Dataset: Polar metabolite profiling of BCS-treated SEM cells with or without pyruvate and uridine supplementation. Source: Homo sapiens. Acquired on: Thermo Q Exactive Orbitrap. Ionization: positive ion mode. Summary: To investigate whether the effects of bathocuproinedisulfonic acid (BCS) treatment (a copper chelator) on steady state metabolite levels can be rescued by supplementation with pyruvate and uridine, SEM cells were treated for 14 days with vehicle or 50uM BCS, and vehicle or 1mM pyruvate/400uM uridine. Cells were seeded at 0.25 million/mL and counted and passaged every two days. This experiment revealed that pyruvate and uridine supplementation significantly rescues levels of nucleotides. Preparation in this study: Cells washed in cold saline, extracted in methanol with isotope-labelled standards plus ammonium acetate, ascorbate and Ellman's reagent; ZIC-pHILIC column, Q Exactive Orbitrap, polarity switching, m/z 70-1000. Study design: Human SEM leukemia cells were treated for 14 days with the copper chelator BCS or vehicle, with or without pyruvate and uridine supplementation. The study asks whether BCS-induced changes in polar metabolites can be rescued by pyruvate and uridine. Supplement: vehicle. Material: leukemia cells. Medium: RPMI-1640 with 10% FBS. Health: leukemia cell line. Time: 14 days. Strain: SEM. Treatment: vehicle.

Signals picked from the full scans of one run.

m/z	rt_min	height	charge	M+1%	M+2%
245.193	7.34	5.4e4	-	-	-
177.054	7.34	5.1e4	-	-	-
146.117	7.37	2.2e5	-	-	-
481.112	7.37	1.7e5	-	-	-
366.049	7.37	1.5e5	-	-	-
501.388	7.37	1.3e5	-	-	-
354.200	7.37	9.4e4	-	-	-
231.133	7.37	8.3e4	-	-	-
167.106	7.37	8.1e4	-	-	-
100.075	7.37	8.0e4	-	-	-
610.177	7.37	7.1e4	-	-	-
164.143	7.37	6.2e4	-	-	-
143.081	7.37	5.6e4	-	-	-
365.995	7.37	5.5e4	-	-	-
103.955	7.37	5.3e4	-	-	-
252.997	7.37	4.8e4	-	-	-
214.098	7.37	4.2e4	-	-	-
168.138	7.37	4.1e4	-	-	-
112.050	7.37	4.1e4	-	-	-
152.047	7.39	4.9e5	-	-	-
121.087	7.39	2.5e5	-	-	-
327.156	7.39	1.7e5	-	-	-
116.057	7.39	1.7e5	-	-	-
174.997	7.39	1.4e5	-	-	-
265.080	7.39	1.2e5	-	-	-
131.162	7.39	1.2e5	-	-	-
152.016	7.39	1.2e5	-	-	-
155.045	7.39	8.4e4	-	-	-
207.158	7.39	7.7e4	-	-	-
310.174	7.39	7.7e4	-	-	-
279.092	7.39	7.1e4	-	-	-
193.158	7.39	6.7e4	-	-	-
758.211	7.39	6.7e4	-	-	-
333.170	7.39	6.5e4	-	-	-
248.169	7.39	6.4e4	-	-	-
235.168	7.39	5.9e4	-	-	-
141.138	7.39	5.6e4	-	-	-
344.225	7.39	5.0e4	-	-	-
170.027	7.39	4.9e4	-	-	-
185.117	7.39	4.8e4	-	-	-
72.044	7.39	4.1e4	-	-	-
239.148	7.42	3.2e5	-	-	-
158.092	7.42	1.5e5	-	-	-
117.076	7.42	1.3e5	-	-	-
116.078	7.42	1.3e5	-	-	-
393.288	7.42	1.0e5	-	-	-
116.080	7.42	8.8e4	-	-	-
116.059	7.42	8.7e4	-	-	-
300.200	7.42	7.7e4	-	-	-
359.252	7.42	7.1e4	-	-	-
304.247	7.42	6.7e4	-	-	-
147.091	7.42	6.4e4	-	-	-
293.173	7.42	6.2e4	-	-	-
233.174	7.42	6.0e4	-	-	-
499.066	7.42	5.8e4	-	-	-
779.510	7.42	5.7e4	-	-	-
207.123	7.42	5.3e4	-	-	-
309.040	7.42	5.2e4	-	-	-
165.113	7.42	5.1e4	-	-	-
193.133	7.42	4.1e4	-	-	-
241.154	7.44	3.8e5	1	14	-
203.138	7.44	2.3e5	-	-	-
321.127	7.44	1.8e5	-	-	-
323.106	7.44	1.2e5	-	-	-
136.112	7.44	1.2e5	-	-	-
157.169	7.44	1.1e5	-	-	-
116.084	7.44	1.1e5	-	-	-
209.153	7.44	6.9e4	-	-	-
87.104	7.44	5.9e4	-	-	-
684.194	7.44	5.4e4	-	-	-
152.128	7.44	5.0e4	-	-	-
287.220	7.44	4.8e4	-	-	-
247.226	7.44	4.6e4	-	-	-
116.093	7.44	4.6e4	-	-	-
261.060	7.47	7.2e4	-	-	-
159.112	7.47	5.4e4	-	-	-
253.154	7.47	5.3e4	-	-	-
252.008	7.47	4.8e4	-	-	-
327.019	7.47	4.3e4	-	-	-
258.169	7.47	4.0e4	-	-	-
285.057	7.49	5.6e5	1	14	-
294.053	7.49	3.4e5	-	-	-
115.039	7.49	2.4e5	-	-	-
308.132	7.49	1.9e5	-	-	-
367.047	7.49	7.2e4	-	-	-
647.453	7.49	7.1e4	-	-	-
197.044	7.49	7.1e4	-	-	-
107.070	7.49	5.5e4	-	-	-
87.044	7.49	5.3e4	-	-	-
312.113	7.49	5.2e4	-	-	-
356.277	7.49	4.7e4	-	-	-
237.195	7.49	4.4e4	-	-	-
199.096	7.49	4.3e4	-	-	-
289.071	7.49	4.1e4	-	-	-
611.177	7.49	3.9e4	-	-	-
151.075	7.49	3.8e4	-	-	-
319.062	7.52	9.6e4	-	-	-
456.160	7.52	9.5e4	-	-	-
150.076	7.52	6.6e4	-	-	-
227.054	7.52	6.5e4	-	-	-
281.138	7.52	4.7e4	-	-	-
219.174	7.52	4.6e4	-	-	-
174.112	7.52	4.4e4	-	-	-
133.086	7.52	4.0e4	-	-	-
217.081	7.54	1.3e5	-	-	-
230.065	7.54	1.2e5	-	-	-
183.078	7.54	9.7e4	-	-	-
453.172	7.54	9.5e4	-	-	-
164.066	7.54	8.8e4	-	-	-
178.159	7.54	7.4e4	-	-	-
192.095	7.54	6.7e4	-	-	-
186.112	7.54	4.8e4	-	-	-
400.240	7.54	4.8e4	-	-	-
153.065	7.54	4.6e4	-	-	-
119.049	7.57	5.7e5	1	8	-
147.044	7.57	5.2e5	1	9	-
192.098	7.57	2.5e5	-	-	-
192.117	7.57	2.1e5	-	-	-
192.115	7.57	1.8e5	-	-	-
440.102	7.57	1.5e5	-	-	-
191.111	7.57	1.3e5	-	-	-
155.070	7.57	1.2e5	-	-	-
129.064	7.57	1.2e5	-	-	-
91.054	7.57	9.5e4	-	-	-
301.030	7.57	9.2e4	-	-	-
98.077	7.57	8.3e4	-	-	-
137.059	7.57	8.1e4	-	-	-
200.128	7.57	8.0e4	-	-	-
233.134	7.57	6.9e4	-	-	-
236.997	7.57	6.4e4	-	-	-
366.137	7.57	5.9e4	-	-	-
301.051	7.57	5.0e4	-	-	-
401.159	7.57	4.4e4	-	-	-
230.174	7.57	4.2e4	-	-	-
213.112	7.57	4.0e4	-	-	-
173.081	7.59	5.9e5	-	-	-
144.096	7.59	4.0e5	-	-	-
389.117	7.59	3.1e5	1	21	-
189.123	7.59	2.7e5	1	18	-
194.112	7.59	2.0e5	-	-	-
129.091	7.59	1.7e5	-	-	-
182.074	7.59	1.1e5	-	-	-
118.065	7.59	1.0e5	-	-	-
182.073	7.59	9.5e4	-	-	-
114.072	7.59	7.9e4	-	-	-
373.122	7.59	7.0e4	-	-	-
126.072	7.59	6.8e4	-	-	-
190.101	7.59	6.3e4	-	-	-
121.064	7.59	5.4e4	-	-	-
110.060	7.59	4.9e4	-	-	-
188.091	7.59	4.6e4	-	-	-
101.070	7.59	4.4e4	-	-	-
256.092	7.62	4.8e5	1	11	-
123.040	7.62	1.3e5	-	-	-
262.091	7.62	9.9e4	-	-	-
222.112	7.62	8.7e4	-	-	-
192.120	7.62	8.5e4	-	-	-
430.237	7.62	6.9e4	-	-	-
145.086	7.62	6.5e4	-	-	-
115.050	7.62	5.6e4	-	-	-
186.148	7.62	4.2e4	-	-	-
400.252	7.62	4.0e4	-	-	-
201.050	7.64	2.8e5	-	-	-
189.086	7.64	1.8e5	-	-	-
177.159	7.64	1.7e5	-	-	-
383.149	7.64	1.2e5	-	-	-
146.081	7.64	1.1e5	-	-	-
382.132	7.64	9.0e4	-	-	-
410.008	7.64	8.6e4	-	-	-
81.044	7.64	4.4e4	-	-	-
200.037	7.64	4.2e4	-	-	-
170.128	7.67	3.6e5	-	-	-
786.156	7.67	1.9e5	1	37	-
252.107	7.67	1.7e5	-	-	-
170.081	7.67	4.6e4	-	-	-
208.169	7.67	4.4e4	-	-	-
207.123	7.67	4.3e4	-	-	-
143.081	7.67	4.2e4	-	-	-
257.026	7.69	1.2e5	-	-	-
202.071	7.69	6.4e4	-	-	-
229.154	7.72	1.2e5	-	-	-
139.018	7.72	3.9e4	-	-	-
345.163	7.77	5.9e4	-	-	-
235.153	7.77	4.2e4	-	-	-
168.138	7.77	3.8e4	-	-	-
152.056	7.79	3.9e5	-	-	-
327.101	7.79	1.8e5	-	-	-
124.087	7.79	1.8e5	-	-	-
304.050	7.79	9.6e4	-	-	-
280.102	7.79	6.6e4	-	-	-
431.381	7.79	5.1e4	-	-	-
261.120	7.79	4.6e4	-	-	-
261.143	7.79	4.1e4	-	-	-
318.078	7.79	3.9e4	-	-	-
430.089	7.82	1.3e5	-	-	-
359.011	7.82	9.5e4	-	-	-
320.022	7.82	4.1e4	-	-	-
155.114	7.82	4.0e4	-	-	-
157.133	7.82	3.9e4	-	-	-
354.101	7.82	3.8e4	-	-	-
